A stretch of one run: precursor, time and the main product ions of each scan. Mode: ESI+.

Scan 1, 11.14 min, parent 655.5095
226.9518:100 200.9463:71 173.1549:67 653.9348:50 423.4736:49 524.8315:48 142.0832:47 360.2785:47 272.1985:46 215.1303:44 123.9396:43 379.9020:43 584.3511:43 589.4764:43 214.1493:42 388.8586:41 185.1337:38 289.2418:38 294.9433:38 430.9461:38 485.3689:38 621.5424:38

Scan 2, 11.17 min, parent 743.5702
226.9493:100 430.9213:48 679.3832:47 603.3859:37 740.4481:34 537.4362:30 271.1501:30 350.9200:29 472.8962:29 373.1753:28 678.4344:28 741.4717:27 336.9209:25 158.9562:24 600.4667:24 243.9253:24 429.0513:24 626.8652:24 741.7934:24 69.0248:23 308.2105:23 258.9514:22

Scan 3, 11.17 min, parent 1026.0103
494.5611:100 495.5634:47 496.5650:21 438.4972:12 158.9645:12 226.9498:11 670.0336:8 412.7723:8 651.8691:8 911.2277:7 850.5456:7 310.9096:7 771.4877:7 481.7625:6 414.8204:6 495.5070:6 177.0924:6 458.1992:6 509.2620:6 430.9085:6 464.9406:6 551.3290:6

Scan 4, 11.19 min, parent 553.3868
497.2787:100 498.2817:44 553.3787:17 441.2180:10 499.2783:7 551.6273:6 551.3510:6 550.6234:5 352.9005:5 420.8767:4 394.3329:4 550.7172:3 551.5065:3 453.2532:3 212.2312:3 225.2219:3 551.5775:3 150.1182:2 228.0256:2 551.8348:2 340.2251:2 498.3617:2

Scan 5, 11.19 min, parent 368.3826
282.3164:100 326.3392:76 283.3166:34 308.3300:18 327.3429:17 366.3740:16 198.8960:14 234.1992:14 331.3398:12 143.0839:12 275.2791:11 135.0528:11 156.1331:11 298.9765:11 69.9391:10 239.2905:10 254.2388:10 310.3116:10 233.2228:10 236.1307:10 301.1674:10 289.2820:10

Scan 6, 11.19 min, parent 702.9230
226.9504:100 430.9167:72 158.9608:40 362.9269:33 698.9883:17 498.8978:15 699.4928:13 495.2818:11 566.8885:11 431.9131:10 519.0675:10 499.9068:10 669.9722:9 666.4470:8 701.4095:8 568.9012:8 578.2507:8 281.1701:7 346.7856:7 356.2648:7 500.8924:7 538.5357:7

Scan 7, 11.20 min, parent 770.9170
226.9505:100 566.8862:72 430.9151:64 498.8978:49 158.9620:44 362.9263:38 228.9541:17 567.8919:15 634.8715:15 768.5214:14 494.5602:13 635.0554:12 214.1515:12 465.2820:11 632.1754:11 635.8841:11 227.9745:10 704.7733:10 129.9885:10 348.2582:10 498.6594:10 300.8925:9

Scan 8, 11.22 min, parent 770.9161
226.9493:100 158.9629:35 430.9105:33 566.8883:30 498.9014:25 634.8796:21 563.4869:15 371.1619:13 702.9464:11 768.1073:10 702.8589:9 418.3067:9 388.3497:8 567.8924:8 390.3340:8 79.0560:8 178.1965:7 291.2073:7 403.7167:7 488.2281:7 592.8051:7 749.5866:7

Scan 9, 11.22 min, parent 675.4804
226.9504:100 132.9865:49 263.1641:38 489.7549:37 472.8879:36 394.2655:35 146.1225:34 311.9329:34 643.3907:34 446.2020:33 672.4391:33 227.9533:32 323.0509:32 304.2079:32 525.3419:32 228.1035:31 200.9481:30 243.9358:30 673.4861:30 242.9243:29 270.9745:29 673.5374:29

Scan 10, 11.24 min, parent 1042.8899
226.9515:100 362.9269:50 634.8717:22 430.9139:20 770.8554:19 838.8348:18 635.8913:11 1008.7990:11 294.9386:11 765.5346:11 941.3717:11 336.9181:10 906.8454:10 822.7870:9 132.9820:9 353.0909:9 959.7386:9 158.9597:9 452.5121:9 472.9012:9 698.9550:9 883.6884:9

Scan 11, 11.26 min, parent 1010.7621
226.9525:100 362.9300:28 566.9129:26 227.9510:20 974.8219:20 425.2138:20 498.8990:20 634.8650:20 494.5640:19 285.2594:17 702.8621:17 414.8641:17 472.9067:17 605.2836:16 149.0964:16 411.1884:16 659.3840:16 674.3568:16 159.9707:16 299.9620:16 163.1142:15 296.8959:15

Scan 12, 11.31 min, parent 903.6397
625.2659:100 226.9505:95 575.2602:80 520.2473:75 606.2803:45 886.5483:45 626.2694:40 460.2217:39 607.2843:38 492.2523:37 634.8764:35 661.3062:35 515.2418:32 593.2705:31 576.2661:28 473.2311:28 533.2450:27 565.2435:26 566.8890:26 521.2493:24 591.2643:24 430.9162:23

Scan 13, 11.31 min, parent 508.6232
490.4638:100 262.2477:82 491.4704:82 256.2574:58 263.2555:53 492.4741:53 506.6065:52 506.5414:49 284.2929:45 426.0544:44 505.5403:43 151.1537:37 199.2273:35 506.3700:34 243.1007:33 280.2607:33 453.7829:33 505.3796:33 436.2717:32 506.4833:32 444.2206:32 469.3412:32

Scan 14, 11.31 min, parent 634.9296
226.9500:100 362.9253:72 430.9139:49 498.9067:32 158.9632:20 363.9221:19 283.2627:15 284.8120:11 362.7349:10 566.4218:10 292.9554:9 147.0438:9 193.0771:9 294.9401:9 469.3296:9 297.3102:9 294.2987:9 330.1638:9 343.3114:9 485.3837:8 363.9524:8 607.2958:8

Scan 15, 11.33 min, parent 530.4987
226.9521:100 158.9624:49 362.9300:31 528.8679:30 184.8890:29 469.8116:29 205.0231:28 326.8848:28 388.3218:26 261.1117:25 161.0288:24 303.1984:24 90.9757:24 485.3170:24 303.0980:22 488.4606:22 502.8751:22 118.0677:21 512.4376:21 528.4516:21 395.2178:20 186.8843:19

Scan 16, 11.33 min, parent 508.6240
262.2524:100 490.4592:71 270.3184:43 470.3509:36 302.0216:35 284.2992:34 506.2474:32 438.7513:30 319.0787:29 163.0043:28 251.1103:28 506.5669:28 114.0911:28 207.0022:26 270.2377:26 230.9217:25 119.0860:24 424.3789:24 228.2295:23 243.1219:23 456.8432:23 158.9625:23

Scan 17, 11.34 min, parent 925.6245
615.2194:100 226.9519:33 616.2173:30 553.2250:21 542.2294:17 158.9631:17 494.5724:17 527.1985:16 515.8981:15 362.9306:15 584.3999:14 648.2504:13 658.2729:13 921.9990:13 498.9029:13 665.3008:13 571.2319:12 571.1983:12 229.1262:12 306.8961:12 543.2488:12 923.7792:11

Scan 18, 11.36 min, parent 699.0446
226.9506:100 430.9175:51 498.9028:39 566.8881:33 362.9267:17 696.5226:11 427.8264:10 629.4568:10 446.9381:9 617.4340:9 329.1269:8 669.4452:8 357.9155:8 353.1022:8 363.9258:8 103.9858:8 106.9487:8 150.1353:8 661.5660:7 696.5939:7 158.9657:7 387.2881:7

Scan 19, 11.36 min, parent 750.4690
709.3800:100 710.3837:39 746.8523:35 711.3866:30 226.9500:22 712.3852:20 747.8481:14 494.5569:13 158.9652:10 713.3766:10 653.3153:9 362.9169:8 173.1203:7 379.9033:7 747.6762:6 748.0517:6 618.4937:6 444.2878:5 243.9360:5 701.0226:5 362.9434:5 388.8536:5

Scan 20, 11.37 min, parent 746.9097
709.3779:100 710.3812:36 226.9507:23 711.3796:14 158.9599:11 744.5511:9 238.1101:8 609.8483:8 489.9226:8 543.9100:8 204.0673:7 311.9261:7 744.1711:7 187.1051:7 470.6539:7 474.9326:7 498.8994:7 744.5961:7 342.2541:7 241.9944:6 200.9483:6 610.4872:6

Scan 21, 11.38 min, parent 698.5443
226.9513:100 430.9115:43 566.8841:31 362.9277:24 695.4966:19 158.9638:18 669.4674:18 669.9658:15 491.1302:13 558.8643:13 696.6339:12 259.0233:11 261.2602:11 378.8957:11 227.9516:10 556.8168:10 591.6823:10 371.1508:10 336.3278:9 682.5233:9 696.5205:9 567.9031:9

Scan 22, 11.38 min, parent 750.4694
709.3813:100 711.3777:60 710.3820:49 712.3816:19 748.8502:13 693.3602:12 226.9499:12 747.8481:11 694.3437:10 746.8410:10 158.9589:7 685.4985:6 242.2887:6 497.2698:6 622.7109:6 463.3571:5 256.9141:5 295.9532:5 256.0696:5 294.9443:5 321.2548:5 494.5586:5

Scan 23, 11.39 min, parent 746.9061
709.3790:100 710.3855:30 711.3770:23 744.8192:11 226.9503:10 494.5646:7 495.5685:7 333.0662:6 250.1658:5 634.8820:5 252.8797:4 429.3506:4 704.4039:4 200.9544:4 238.9122:4 336.9262:4 199.1431:4 401.1505:4 216.9297:4 369.2901:4 613.0860:4 319.0439:4

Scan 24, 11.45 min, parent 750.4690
709.7240:100 710.7263:53 711.7231:45 712.7253:26 748.2061:7 693.6852:6 713.7289:5 747.2064:4 227.0601:3 363.1052:3 712.8560:3 694.6916:3 695.6849:2 683.7742:2 157.0207:2 655.6127:2 696.6953:2 628.1642:2 697.6982:2 448.1439:2 308.3858:2 696.1535:2

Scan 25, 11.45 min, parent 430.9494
227.0608:100 159.0423:18 228.0602:11 160.0410:7 109.9459:6 263.2077:6 295.0776:6 182.9852:5 300.3444:5 386.3676:5 230.0750:5 297.0800:5 321.0249:5 429.3892:5 363.0995:4

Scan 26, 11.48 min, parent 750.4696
709.7222:100 711.7243:58 710.7278:52 712.7250:21 693.6822:5 713.7286:5 747.2075:3 748.2078:3 227.0602:2 695.6834:2 694.6926:2 448.1181:2 159.0433:2 696.6949:1 710.8721:1 653.6184:1 711.8519:1 714.7325:1 712.4255:1 385.4171:1

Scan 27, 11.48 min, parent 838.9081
227.0605:100 703.2080:55 635.1760:22 431.1211:20 567.1611:14 295.0882:13 159.0412:11 494.7916:10 230.0757:9 499.1395:8 558.3356:8 154.1384:8 568.1715:8 303.0785:8 533.1055:7 363.1030:7 353.3399:7 837.0495:7 228.0785:7 642.4753:7 746.8020:7 771.2159:7

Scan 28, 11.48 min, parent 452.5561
159.0459:100 275.2865:87 215.2086:82 181.0732:78 245.1992:78 352.9794:78 227.0667:73 319.3543:68 390.1593:67 385.1749:65 371.3393:62 413.4605:52

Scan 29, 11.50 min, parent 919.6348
227.0619:100 604.5596:87 491.4789:80 578.5693:70 506.5076:64 564.5389:63 563.5333:56 518.4788:52 535.4949:45 536.5009:43 652.5961:42 579.5661:40 519.5173:36 448.4394:32 622.5753:31 503.4844:30 633.5733:29 476.4866:28 917.9846:26 591.5454:26 478.4964:25 521.5380:25

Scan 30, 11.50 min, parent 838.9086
227.0603:100 635.1862:29 431.1238:28 567.1615:23 363.1005:22 703.2017:21 771.2213:21 568.1635:20 159.0410:20 494.8185:12 364.1074:10 566.5812:9 669.7984:8 140.1824:8 522.6658:7 554.7107:7 734.1558:7 164.8978:7 295.0830:7 414.4836:7 546.1100:7 229.0653:6

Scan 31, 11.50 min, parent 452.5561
450.4296:100 227.0666:94 259.1546:88 181.0597:84 296.2260:84 318.0608:84 413.4793:84 141.0343:82 221.2177:80 412.9210:78 135.0647:73 292.1297:71 389.0395:71 367.1725:69 441.4065:69 184.9812:65

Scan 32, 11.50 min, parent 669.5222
227.0609:100 363.1015:51 431.1263:33 159.0429:32 433.1329:20 667.7374:14 414.4633:14 585.6457:14 667.8402:12 201.0495:12 353.0779:12 413.4753:12 608.8698:11 666.7684:11 361.4175:11 604.8445:11 90.9381:11 161.0436:11 649.5873:11 295.0787:10 533.1741:10 667.1025:10

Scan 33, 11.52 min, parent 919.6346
578.5665:100 563.5367:82 535.5134:71 506.5049:63 518.4784:60 579.5709:57 503.4837:48 622.5800:47 591.5476:46 651.5947:45 604.5544:44 549.5095:43 564.5391:38 609.5630:38 227.0595:37 491.4825:37 504.4956:34 476.4875:33 536.5001:33 519.5225:32 477.4937:31 520.4932:31

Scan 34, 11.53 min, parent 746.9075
709.7223:100 710.7247:31 711.7222:18 693.6796:7 695.6809:3 694.6862:3 227.0632:1 615.7855:1

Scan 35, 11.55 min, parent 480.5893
227.0616:100 464.7470:82 476.3298:44 172.0272:43 462.7198:41 476.7252:41 252.2773:39 476.5209:39 371.3465:37 393.1844:37

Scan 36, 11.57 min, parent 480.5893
343.2928:100 365.4092:87 343.3864:75 434.9868:65 141.1716:61 173.1646:59 276.2914:59 207.2401:58 473.1426:58 392.0605:52 461.2013:52 277.0859:49 438.4972:49 478.7716:49

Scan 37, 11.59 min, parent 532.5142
227.0602:100 530.7813:53 530.7116:36 431.1266:24 363.0970:22 529.6772:19 357.3091:18 530.6266:17 330.9637:17 529.6190:16 144.1477:15 453.9951:15 487.5497:14 530.0698:14 220.2066:14 363.1338:13 159.0361:13 278.2798:13 342.7766:12 234.2910:12 370.3640:12 425.0939:12

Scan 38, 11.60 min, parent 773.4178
227.0605:100 473.3036:89 499.1414:64 159.0384:56 567.1614:54 363.1005:51 417.2102:51 431.1235:37 147.1862:26 263.2494:26 500.1481:26 635.1842:24 361.1261:23 494.7983:21 771.2258:20 474.2985:19 704.2048:18 418.2119:18 771.8564:17 522.8502:14 350.3795:13 382.3210:13

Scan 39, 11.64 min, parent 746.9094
709.7227:100 710.7268:34 711.7231:13 693.6808:4 653.6309:1

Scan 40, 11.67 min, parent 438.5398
371.3402:100 301.3260:58 434.0613:42 301.3553:32 377.8703:31 369.0283:30 173.1095:29 244.0691:29 201.0524:28 159.0382:27 373.4496:27 369.1850:25 165.0896:23 395.1757:23 372.3413:22

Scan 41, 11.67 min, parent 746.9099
709.7224:100 710.7258:35 711.7238:19 693.6847:5 694.6835:2 653.6327:2 695.6870:1 654.6421:1

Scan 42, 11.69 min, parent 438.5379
372.3441:100 371.3378:80 369.3151:61 336.2891:59 125.1571:57 336.0118:55 143.1744:52 372.3850:52 227.0756:51 339.3985:51 148.9857:50 233.1864:50 302.3339:49 263.2589:46 301.3139:45 337.3740:43

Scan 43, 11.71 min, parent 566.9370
227.0609:100 363.1011:92 431.1207:64 159.0389:46 295.0805:25 295.1215:14 364.1036:13 499.1451:12 128.1067:11 432.1257:11 522.8245:10 92.8863:10 492.7762:10 293.1001:10 352.9733:9 536.5435:9 228.0785:9 386.3592:9 296.0801:9 365.1199:9 422.6598:8 563.7425:8

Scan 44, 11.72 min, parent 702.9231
227.0612:100 431.1216:85 159.0400:52 363.1017:41 289.2319:29 567.1591:28 345.3318:17 499.1410:16 700.3284:16 433.1206:14 346.3353:13 699.8270:13 201.0496:13 700.9251:12 494.8078:11 635.1848:10 301.3174:9 361.3097:8 348.2665:8 407.4754:8 494.8451:8 633.2114:8

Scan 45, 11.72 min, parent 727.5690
685.7640:100 686.7700:58 687.7675:17 227.0603:10 593.0978:8 421.0778:7 159.0382:6 363.1001:5 287.3025:5 662.7968:5 687.2280:5 703.2173:5 223.1103:5 323.3035:5 698.8263:5 596.2023:5 217.0284:5 385.3661:5 284.9426:4 659.6136:4 685.8803:4 661.8236:4

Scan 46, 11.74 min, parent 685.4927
683.8146:100 227.0615:13 431.1237:10 683.7545:10 363.1035:9 615.7957:8 62.0214:7 682.4620:7 355.0776:7 659.8188:7 156.1586:6 572.4706:6 64.9903:6 526.9012:6 380.1090:6 683.9044:6 486.8068:6 157.0228:5 664.5654:5 233.2896:5 337.0924:5 357.3389:5

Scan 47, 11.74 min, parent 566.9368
227.0602:100 363.0995:94 159.0413:63 431.1203:40 295.0791:21 431.1924:21 228.0628:13 432.1257:13 520.8321:12 247.2946:12 564.8743:11 78.9721:11 521.8392:11 75.0582:9 162.1492:8 257.2293:8 532.6088:8 279.2765:8 185.0231:8 160.0424:8 229.0617:8 499.1574:8

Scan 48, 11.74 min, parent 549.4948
481.4949:100 508.7915:61 546.6588:53 464.7380:51 252.8907:47 369.2078:46 547.5200:46 219.0207:44 349.0988:43 431.1345:42 263.2718:41 470.5568:41 498.4730:41 437.4679:39 546.8191:38 547.8113:37 500.7552:36 221.1910:35 349.3443:35 509.5538:35 530.8053:35 533.5325:35

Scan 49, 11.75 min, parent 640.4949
571.7052:100 638.7858:97 227.0580:73 572.7092:64 371.3495:62 431.1246:55 147.1140:51 290.1804:51 302.9328:47 607.6032:47 159.0385:44 315.3351:43 369.9960:42 541.8394:41 638.9155:41 228.0623:40 301.3227:39 369.1772:39 531.6881:39 532.7099:39 565.7382:39 573.6712:39

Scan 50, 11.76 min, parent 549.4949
508.7917:100 547.6008:57 484.9811:53 532.4060:47 412.3220:41 481.4909:37 448.4584:36 464.7480:36 483.0414:36 509.7822:36 181.0781:35 546.7511:35 547.6542:34 549.4955:34 233.1920:34 525.6860:34 532.6954:33 534.7000:33 511.8019:32 501.1509:31 108.1333:30 370.2482:30

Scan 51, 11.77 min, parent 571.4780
315.3407:100 530.7883:42 301.3203:34 159.0392:30 532.7827:26 272.3286:25 364.1149:25 292.8338:25 540.6301:25 239.2885:23 213.2128:22 439.9643:22 210.2127:21 531.6998:21 519.4847:21 531.7835:21 299.0651:20 363.0915:20 301.3527:19 372.3114:19 296.2871:19 223.0683:18

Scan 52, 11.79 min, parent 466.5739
464.7353:100 431.1261:77 184.9770:74 297.8894:70 370.7427:70 227.0607:68 372.4001:68 396.2997:68 143.8920:67 363.0981:67 432.1888:65 323.3748:64 332.0250:62 159.0368:61 424.8594:61 271.1052:59 374.9392:59 385.3619:59 399.3999:58 333.3209:56 192.2418:55 399.4597:55

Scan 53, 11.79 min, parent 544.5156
271.1052:100 227.0569:65 201.0487:56 541.1166:56 307.0409:44 481.1235:43 542.7475:43 285.3557:41 343.2959:40 483.2256:40 510.5919:40 512.6581:39 321.0134:38 541.6909:38 159.1648:37 334.3682:37 516.1475:37 341.3296:36 407.2982:36 525.7092:36 542.8068:36 477.3871:33

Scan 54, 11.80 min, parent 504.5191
502.7390:100 439.1761:93 439.3611:84 154.1332:78 217.1895:75 459.4328:74 179.0726:72 227.0587:72 467.7158:72 369.1465:68 369.3836:68 156.1536:65 161.0485:65 243.2364:63 372.3472:63 499.1218:63 353.0926:60 389.0556:60 501.5824:59 502.5919:59 229.0622:57 397.7353:57

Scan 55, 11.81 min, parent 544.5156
227.0557:100 272.8254:75 159.0421:63 408.4886:62 273.2365:57 448.1140:57 184.9719:54 510.6106:52 479.4275:51 446.3210:49 541.6731:49 275.1611:48 541.5203:48 268.9536:47 541.9001:47 542.0762:47 484.2112:46 105.1208:44 477.2381:44 541.7928:41 542.7982:33

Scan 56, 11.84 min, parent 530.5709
227.0057:100 528.6760:23 525.9389:22 336.8542:20 98.9019:19 320.9435:19 485.6585:19 175.0763:18 188.9512:18 263.1761:18 357.9227:17 399.3996:17 258.9640:16 295.0187:16 321.2537:16 159.0003:16 179.1813:15 511.1619:14 363.0200:13 431.0120:13 527.4622:11

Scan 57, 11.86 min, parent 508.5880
256.2655:100 492.4752:91 284.2927:83 264.2672:63 493.4830:57 270.3125:31 371.1575:30 226.9500:27 252.2629:27 285.3039:26 135.0528:23 250.2570:23 506.5656:22 266.2786:20 251.2558:20 402.2909:20 478.3558:20 506.4677:20 439.1398:20 235.1319:19 254.2483:19 496.3205:19

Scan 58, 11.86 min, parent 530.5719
226.9485:100 158.9625:85 294.9339:51 362.9265:47 431.9187:44 463.0315:31 491.6549:31 235.2082:30 464.1825:30 516.6631:30 391.3672:29 528.2906:27 242.9208:27 353.1021:27 500.2691:27 527.5381:27 414.9928:26 488.2724:26 528.5492:26 527.4360:25 431.0342:25 496.3028:25

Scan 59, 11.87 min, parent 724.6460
424.3759:100 685.4257:97 226.9485:57 425.3802:54 722.4639:41 362.9264:34 686.4473:27 581.4993:27 352.9114:24 657.3779:23 244.9221:23 313.0023:23 243.9453:22 283.9730:22 451.2728:22 655.7087:21 135.0019:21 721.4646:21 472.8839:20 424.4418:20 530.1647:19 158.9613:18

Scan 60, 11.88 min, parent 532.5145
530.5269:100 226.9503:23 362.9258:6 158.9643:5 430.9124:4 530.4282:4 529.4641:4 529.5486:3 512.3489:3 227.9527:3 258.1340:3 403.3936:3 529.3653:3 529.8267:3 294.9380:3 457.3890:3 465.2181:3 127.9842:3 249.8042:3 329.2355:3 530.0323:3 530.3658:3

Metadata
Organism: Cyanobacteria
Instrument: maXis
Preparation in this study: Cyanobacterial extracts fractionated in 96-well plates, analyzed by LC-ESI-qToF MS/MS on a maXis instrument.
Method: LC-ESI-qToF MS/MS, maXis
Study: Cyanobacteria
Accession: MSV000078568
